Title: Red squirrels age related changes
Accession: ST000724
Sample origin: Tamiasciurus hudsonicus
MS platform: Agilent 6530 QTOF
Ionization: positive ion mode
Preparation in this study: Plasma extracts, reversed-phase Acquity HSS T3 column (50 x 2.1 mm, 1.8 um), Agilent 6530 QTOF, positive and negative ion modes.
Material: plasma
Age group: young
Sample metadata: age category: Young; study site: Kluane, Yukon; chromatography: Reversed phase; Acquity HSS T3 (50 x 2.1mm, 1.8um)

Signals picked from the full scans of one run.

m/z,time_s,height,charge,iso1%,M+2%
759.639,1526,1.8e5,1,47,13
781.619,1527,3.1e4,1,52,16
794.606,1529,3.8e4,1,50,28
639.498,1531,8.7e4,1,42,10
752.561,1531,2.0e5,1,47,12
774.546,1531,5.4e4,1,50,19
824.617,1532,5.2e4,1,51,15
762.603,1533,1.6e5,1,47,12
820.621,1533,2.6e4,1,53,-
784.585,1533,5.9e4,-,-,-
785.604,1533,3.0e4,-,-,-
770.602,1534,2.7e4,1,51,-
778.575,1535,2.7e4,1,49,25
728.560,1536,1.0e5,1,45,12
750.542,1536,3.7e4,1,47,-
838.632,1536,3.3e4,1,53,20
800.617,1536,2.1e5,1,51,14
822.602,1536,8.6e4,1,50,-
589.481,1538,1.9e4,1,35,10
818.604,1540,6.2e4,1,52,-
796.622,1541,1.3e5,1,50,15
776.558,1542,1.9e4,1,50,-
754.575,1542,6.0e4,1,47,14
413.785,1543,4.6e4,2,51,-
810.600,1543,2.6e5,1,49,-
807.591,1543,2.0e4,2,104,-
788.618,1544,1.3e6,1,51,14
772.623,1545,1.5e5,1,46,13
746.571,1546,3.5e4,1,45,13
730.576,1547,1.1e5,1,44,11
752.558,1548,3.2e4,1,46,-
811.649,1549,1.5e5,1,47,13
833.651,1551,4.3e4,1,60,20
780.587,1553,1.9e4,1,49,45
826.632,1556,2.0e4,1,52,21
773.650,1556,4.5e4,1,48,14
795.631,1556,2.5e4,-,-,-
615.498,1558,2.9e5,1,40,9
610.541,1558,1.8e4,1,43,13
575.504,1558,1.9e4,1,47,17
814.634,1560,2.3e5,1,50,14
836.616,1560,1.8e5,1,50,19
799.664,1565,2.6e4,-,-,-
665.513,1566,4.0e4,1,44,12
695.575,1568,2.3e4,1,54,19
184.985,1568,4.2e4,-,-,-
168.982,1568,4.1e4,-,-,-
806.648,1568,2.4e4,1,55,-
603.505,1569,2.2e4,1,39,11
641.513,1573,1.3e6,1,44,10
636.558,1573,9.4e4,1,41,10
619.530,1573,2.5e4,1,46,12
601.520,1573,8.0e4,1,41,16
664.589,1573,2.0e4,1,51,18
748.622,1574,3.3e4,1,47,16
802.634,1576,4.6e4,1,52,16
730.575,1577,2.6e4,1,46,-
824.618,1577,2.3e4,1,52,-
145.955,1577,1.9e4,-,-,-
143.959,1583,4.8e4,-,-,-
369.352,1583,2.2e4,1,33,7
695.576,1583,3.9e4,1,50,19
671.574,1584,3.1e4,1,44,17
669.560,1584,2.5e4,1,49,-
897.697,1585,2.4e4,1,64,-
629.513,1586,2.5e4,1,40,11
774.638,1589,4.1e4,1,51,15
796.621,1589,3.5e4,1,52,-
413.312,1590,1.9e4,2,55,-
787.672,1590,2.0e5,1,50,14
809.653,1590,1.5e5,1,52,14
732.591,1591,2.2e4,1,46,13
591.497,1591,1.9e4,1,39,10
629.513,1594,1.8e4,1,44,-
813.688,1598,2.7e5,1,53,14
835.669,1598,2.0e5,1,52,15
426.320,1598,2.7e4,2,51,-
669.570,1604,1.8e4,1,43,-
820.665,1604,2.1e4,1,50,19
84.960,1607,3.8e4,-,-,-
617.514,1608,4.5e5,1,38,8
577.520,1608,3.2e4,1,40,10
612.558,1608,2.4e4,1,43,12
816.651,1609,3.0e4,1,53,18
813.911,1614,2.6e4,1,55,17
667.703,1615,4.4e4,1,47,-
669.731,1615,2.3e4,1,42,-
168.994,1617,3.9e4,-,-,-
671.749,1618,2.7e4,1,48,-
143.965,1619,4.4e4,-,-,-
921.006,1619,2.9e4,-,-,-
695.759,1619,2.6e4,1,53,22
84.953,1619,3.9e4,-,-,-
145.961,1619,1.8e4,1,11,15
920.002,1620,4.6e4,-,-,-
339.290,1626,2.0e4,1,24,-
643.529,1626,9.6e5,1,45,10
638.573,1626,6.2e4,1,43,11
603.536,1627,7.8e4,1,42,10
666.605,1627,2.2e4,-,-,-
667.538,1629,3.9e4,1,41,-
801.686,1630,1.5e5,1,51,14
823.668,1631,9.2e4,1,50,14
143.959,1633,4.4e4,-,-,-
827.701,1640,1.9e4,1,55,19
184.986,1641,3.9e4,-,-,-
812.548,1643,2.0e4,-,-,-
168.982,1645,3.7e4,-,-,-
834.680,1648,4.0e4,1,55,17
669.547,1654,5.6e4,1,44,-
644.597,1656,5.8e4,1,44,10
622.615,1656,2.2e4,1,47,11
648.630,1668,2.6e4,1,47,14
670.611,1669,7.2e4,-,-,-
671.601,1669,4.5e4,-,-,-
84.960,1672,4.1e4,-,-,-
903.745,1673,1.4e5,1,62,-
898.785,1674,1.8e4,1,68,50
815.704,1679,1.7e5,1,51,15
837.685,1679,1.3e5,1,51,14
143.965,1683,4.0e4,-,-,-
168.994,1687,3.4e4,-,-,-
185.001,1694,3.5e4,-,-,-
903.998,1698,2.1e5,-,-,-
900.041,1698,1.8e4,-,-,-
901.052,1701,1.9e4,-,-,-
905.002,1701,1.3e5,-,-,-
899.039,1703,2.7e4,-,-,-
908.017,1704,3.2e4,1,26,-
906.011,1706,1.6e5,1,53,-
645.708,1707,5.6e4,1,42,11
84.960,1708,3.9e4,-,-,-
143.959,1708,3.7e4,-,-,-
168.983,1710,3.2e4,-,-,-
658.614,1711,4.8e4,1,47,-
636.632,1711,3.2e4,1,49,12
618.620,1711,2.0e4,1,47,11
906.763,1712,8.7e4,1,37,-
905.001,1714,1.1e5,-,-,-
899.038,1714,2.3e4,1,66,-
903.998,1716,1.7e5,-,-,-
671.736,1729,3.8e4,1,50,14
829.943,1735,1.8e4,1,55,18
922.010,1749,4.2e4,1,63,-
632.792,1776,2.0e4,1,48,-
650.809,1776,3.4e4,1,49,12
672.798,1777,9.0e4,1,45,11
